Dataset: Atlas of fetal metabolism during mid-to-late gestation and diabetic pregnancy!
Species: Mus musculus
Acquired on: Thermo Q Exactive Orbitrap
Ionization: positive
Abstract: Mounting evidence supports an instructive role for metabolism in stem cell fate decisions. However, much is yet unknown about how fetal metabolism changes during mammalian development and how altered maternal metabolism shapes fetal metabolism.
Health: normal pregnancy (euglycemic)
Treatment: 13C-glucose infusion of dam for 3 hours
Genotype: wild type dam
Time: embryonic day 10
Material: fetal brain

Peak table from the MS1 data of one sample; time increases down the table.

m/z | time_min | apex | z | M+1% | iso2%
316.8145 | 17.89 | 1.5e4 | - | - | -
174.8958 | 17.89 | 1.1e4 | - | - | -
216.9090 | 17.89 | 7.6e3 | - | - | -
118.0727 | 17.89 | 6.5e3 | - | - | -
282.8802 | 17.89 | 6.4e3 | - | - | -
276.8559 | 17.89 | 6.3e3 | - | - | -
488.7450 | 17.89 | 5.9e3 | - | - | -
516.8421 | 17.89 | 5.6e3 | - | - | -
351.1305 | 17.89 | 4.6e3 | - | - | -
235.9027 | 17.89 | 4.6e3 | - | - | -
234.8333 | 17.89 | 4.3e3 | - | - | -
218.8913 | 17.95 | 3.7e4 | - | - | -
137.9802 | 17.95 | 3.2e4 | - | - | -
234.8694 | 17.95 | 2.9e4 | - | - | -
156.9453 | 17.95 | 2.6e4 | - | - | -
142.0264 | 17.95 | 2.4e4 | - | - | -
258.8838 | 17.95 | 2.2e4 | - | - | -
212.1037 | 17.95 | 1.8e4 | - | - | -
153.9576 | 17.95 | 1.7e4 | - | - | -
300.8407 | 17.95 | 1.6e4 | - | - | -
196.8779 | 17.95 | 1.4e4 | - | - | -
220.8893 | 17.95 | 1.1e4 | - | - | -
406.8010 | 17.95 | 8.7e3 | - | - | -
316.8674 | 17.95 | 7.1e3 | - | - | -
154.9178 | 17.95 | 6.5e3 | - | - | -
250.8970 | 17.95 | 6.2e3 | - | - | -
372.8622 | 17.95 | 5.0e3 | - | - | -
144.1382 | 17.95 | 4.6e3 | - | - | -
172.1694 | 17.95 | 3.6e3 | - | - | -
212.1299 | 18.01 | 3.4e4 | - | - | -
178.9028 | 18.01 | 2.8e4 | - | - | -
136.9461 | 18.01 | 2.8e4 | - | - | -
234.9224 | 18.01 | 1.1e4 | - | - | -
211.9569 | 18.01 | 1.1e4 | - | - | -
394.8450 | 18.01 | 9.2e3 | - | - | -
235.9565 | 18.01 | 7.4e3 | - | - | -
218.0420 | 18.01 | 6.7e3 | - | - | -
278.9116 | 18.01 | 6.6e3 | - | - | -
212.9406 | 18.01 | 6.2e3 | - | - | -
196.9377 | 18.01 | 5.9e3 | - | - | -
260.8819 | 18.01 | 5.7e3 | - | - | -
322.9017 | 18.01 | 4.2e3 | - | - | -
286.2008 | 18.01 | 3.6e3 | - | - | -
202.9177 | 18.07 | 4.2e4 | - | - | -
242.9100 | 18.07 | 1.9e4 | - | - | -
158.9219 | 18.07 | 1.7e4 | - | - | -
180.9039 | 18.07 | 1.5e4 | - | - | -
289.9334 | 18.07 | 1.3e4 | - | - | -
204.9155 | 18.07 | 8.9e3 | - | - | -
139.9778 | 18.07 | 6.3e3 | - | - | -
152.9235 | 18.07 | 5.9e3 | - | - | -
138.9438 | 18.07 | 5.6e3 | - | - | -
290.9172 | 18.07 | 5.5e3 | - | - | -
454.8119 | 18.07 | 5.1e3 | - | - | -
171.0887 | 18.07 | 4.7e3 | - | - | -
209.0686 | 18.13 | 5.7e4 | - | - | -
218.8954 | 18.13 | 3.2e4 | - | - | -
284.8667 | 18.13 | 1.4e4 | - | - | -
219.9291 | 18.13 | 1.3e4 | - | - | -
356.8890 | 18.13 | 9.8e3 | - | - | -
378.8724 | 18.13 | 9.7e3 | - | - | -
312.8992 | 18.13 | 9.4e3 | - | - | -
438.8381 | 18.13 | 7.9e3 | - | - | -
390.8765 | 18.13 | 7.8e3 | - | - | -
434.8669 | 18.13 | 6.2e3 | - | - | -
198.0072 | 18.13 | 4.3e3 | - | - | -
175.1188 | 18.19 | 7.6e3 | - | - | -
276.8855 | 18.19 | 6.1e3 | - | - | -
367.9104 | 18.19 | 5.3e3 | - | - | -
156.9805 | 18.19 | 4.0e3 | - | - | -
174.1488 | 18.19 | 3.8e3 | - | - | -
206.9434 | 18.25 | 7.6e3 | - | - | -
250.9328 | 18.25 | 5.4e3 | - | - | -
274.9356 | 18.25 | 4.9e3 | - | - | -
168.9458 | 18.31 | 4.6e4 | - | - | -
296.9173 | 18.31 | 6.1e3 | - | - | -
186.9116 | 18.31 | 4.6e3 | - | - | -
212.1153 | 18.37 | 6.0e3 | - | - | -
128.9535 | 18.43 | 9.4e4 | - | - | -
202.9214 | 18.43 | 4.0e4 | - | - | -
142.9479 | 18.43 | 3.1e4 | - | - | -
226.9360 | 18.43 | 2.1e4 | - | - | -
126.0526 | 18.43 | 7.4e3 | - | - | -
212.0749 | 18.43 | 6.9e3 | - | - | -
220.9249 | 18.43 | 6.6e3 | - | - | -
118.0526 | 18.43 | 6.4e3 | - | - | -
239.1485 | 18.43 | 4.9e3 | - | - | -
123.1169 | 18.43 | 3.6e3 | - | - | -
120.9723 | 18.49 | 4.7e4 | - | - | -
140.9713 | 18.49 | 2.9e4 | - | - | -
218.9482 | 18.49 | 1.8e4 | - | - | -
164.9298 | 18.49 | 1.7e4 | - | - | -
268.8928 | 18.49 | 1.2e4 | - | - | -
234.9173 | 18.49 | 8.9e3 | - | - | -
223.9539 | 18.49 | 8.3e3 | - | - | -
184.9611 | 18.49 | 7.4e3 | - | - | -
384.9044 | 18.49 | 6.0e3 | - | - | -
406.8866 | 18.55 | 7.5e3 | - | - | -
296.0507 | 18.55 | 5.1e3 | - | - | -
220.1773 | 18.55 | 3.9e3 | - | - | -
244.9333 | 18.55 | 3.7e3 | - | - | -
180.9638 | 18.61 | 5.6e3 | - | - | -
221.0230 | 18.61 | 3.4e3 | - | - | -
186.9438 | 18.67 | 4.9e4 | 1 | 16 | 14
296.9253 | 18.67 | 2.0e4 | - | - | -
292.9074 | 18.67 | 6.7e3 | - | - | -
288.1951 | 18.67 | 4.2e3 | - | - | -
228.9504 | 18.73 | 1.0e4 | - | - | -
200.9506 | 18.73 | 3.9e3 | - | - | -
284.2941 | 18.73 | 3.7e3 | - | - | -
447.3455 | 18.73 | 3.6e3 | - | - | -
251.9930 | 18.73 | 3.5e3 | - | - | -
137.0808 | 18.73 | 3.4e3 | - | - | -
331.9433 | 18.73 | 3.3e3 | - | - | -
144.0428 | 18.79 | 6.1e3 | - | - | -
298.9210 | 18.79 | 4.1e3 | - | - | -
138.0661 | 18.79 | 3.9e3 | - | - | -
113.1075 | 18.79 | 3.8e3 | - | - | -
186.0452 | 18.79 | 3.7e3 | - | - | -
169.0858 | 18.79 | 3.7e3 | - | - | -
536.8617 | 18.79 | 3.5e3 | - | - | -
212.1736 | 18.85 | 3.0e4 | - | - | -
203.9555 | 18.85 | 2.9e4 | - | - | -
362.8969 | 18.85 | 8.7e3 | - | - | -
198.9615 | 18.85 | 8.2e3 | - | - | -
212.0739 | 18.85 | 8.0e3 | - | - | -
422.8630 | 18.85 | 7.9e3 | - | - | -
306.9277 | 18.85 | 5.9e3 | - | - | -
179.0102 | 18.85 | 4.7e3 | - | - | -
458.8846 | 18.85 | 4.5e3 | - | - | -
340.0401 | 18.85 | 3.8e3 | - | - | -
240.1703 | 18.85 | 3.8e3 | - | - | -
84.0449 | 18.85 | 3.5e3 | - | - | -
212.0810 | 18.91 | 1.5e4 | - | - | -
240.0476 | 18.91 | 6.6e3 | - | - | -
212.0690 | 18.91 | 6.5e3 | - | - | -
235.1170 | 18.91 | 5.6e3 | - | - | -
222.9207 | 18.91 | 5.5e3 | - | - | -
405.1984 | 18.91 | 4.4e3 | - | - | -
104.0428 | 18.91 | 4.3e3 | - | - | -
212.1359 | 18.97 | 1.2e4 | - | - | -
264.9330 | 18.97 | 5.0e3 | - | - | -
100.0396 | 18.97 | 4.5e3 | - | - | -
151.0864 | 18.97 | 4.4e3 | - | - | -
200.1642 | 18.97 | 4.3e3 | - | - | -
171.0534 | 18.97 | 3.9e3 | - | - | -
118.0907 | 18.97 | 3.7e3 | - | - | -
147.0762 | 19.03 | 4.2e3 | - | - | -
370.2328 | 19.03 | 3.9e3 | - | - | -
143.0394 | 19.09 | 1.4e5 | - | - | -
297.9594 | 19.09 | 2.9e4 | - | - | -
300.9225 | 19.09 | 1.1e4 | - | - | -
221.0167 | 19.09 | 9.9e3 | - | - | -
106.9718 | 19.09 | 6.2e3 | - | - | -
161.0499 | 19.09 | 4.6e3 | - | - | -
419.8916 | 19.09 | 4.2e3 | - | - | -
174.1487 | 19.09 | 4.0e3 | - | - | -
116.1072 | 19.09 | 3.9e3 | - | - | -
212.0560 | 19.15 | 7.8e3 | - | - | -
122.9699 | 19.15 | 6.7e3 | - | - | -
104.0991 | 19.15 | 4.4e3 | - | - | -
177.0545 | 19.15 | 4.1e3 | - | - | -
225.1225 | 19.15 | 3.8e3 | - | - | -
212.0638 | 19.21 | 2.9e4 | - | - | -
274.9434 | 19.21 | 1.6e4 | - | - | -
262.9376 | 19.21 | 7.3e3 | - | - | -
118.1002 | 19.21 | 5.6e3 | - | - | -
400.8812 | 19.21 | 4.2e3 | - | - | -
185.1535 | 19.21 | 4.0e3 | - | - | -
432.8861 | 19.21 | 3.9e3 | - | - | -
167.1469 | 19.21 | 3.5e3 | - | - | -
111.0806 | 19.21 | 3.4e3 | - | - | -
162.0704 | 19.27 | 1.2e4 | - | - | -
201.9726 | 19.27 | 6.8e3 | - | - | -
161.9985 | 19.27 | 5.2e3 | - | - | -
360.9013 | 19.27 | 4.4e3 | - | - | -
268.1032 | 19.27 | 4.4e3 | - | - | -
321.9118 | 19.33 | 6.3e3 | - | - | -
308.0902 | 19.33 | 4.9e3 | - | - | -
212.0606 | 19.39 | 4.8e4 | - | - | -
212.0750 | 19.39 | 1.1e4 | - | - | -
212.1113 | 19.39 | 7.8e3 | - | - | -
129.0658 | 19.39 | 4.2e3 | - | - | -
99.0556 | 19.39 | 4.0e3 | - | - | -
169.0857 | 19.39 | 3.8e3 | - | - | -
242.9991 | 19.45 | 5.7e3 | - | - | -
285.1993 | 19.45 | 5.2e3 | - | - | -
84.0813 | 19.45 | 4.1e3 | - | - | -
112.0759 | 19.45 | 3.6e3 | - | - | -
171.0881 | 19.51 | 4.8e3 | - | - | -
180.1016 | 19.51 | 3.8e3 | - | - | -
379.8980 | 19.51 | 3.5e3 | - | - | -
113.0711 | 19.57 | 4.8e3 | - | - | -
91.0542 | 19.57 | 3.3e3 | - | - | -
212.0107 | 19.63 | 3.2e4 | - | - | -
217.9496 | 19.63 | 9.7e3 | - | - | -
164.1281 | 19.63 | 4.4e3 | - | - | -
191.0273 | 19.63 | 3.9e3 | - | - | -
235.9773 | 19.69 | 4.7e3 | - | - | -
286.2006 | 19.69 | 3.7e3 | - | - | -
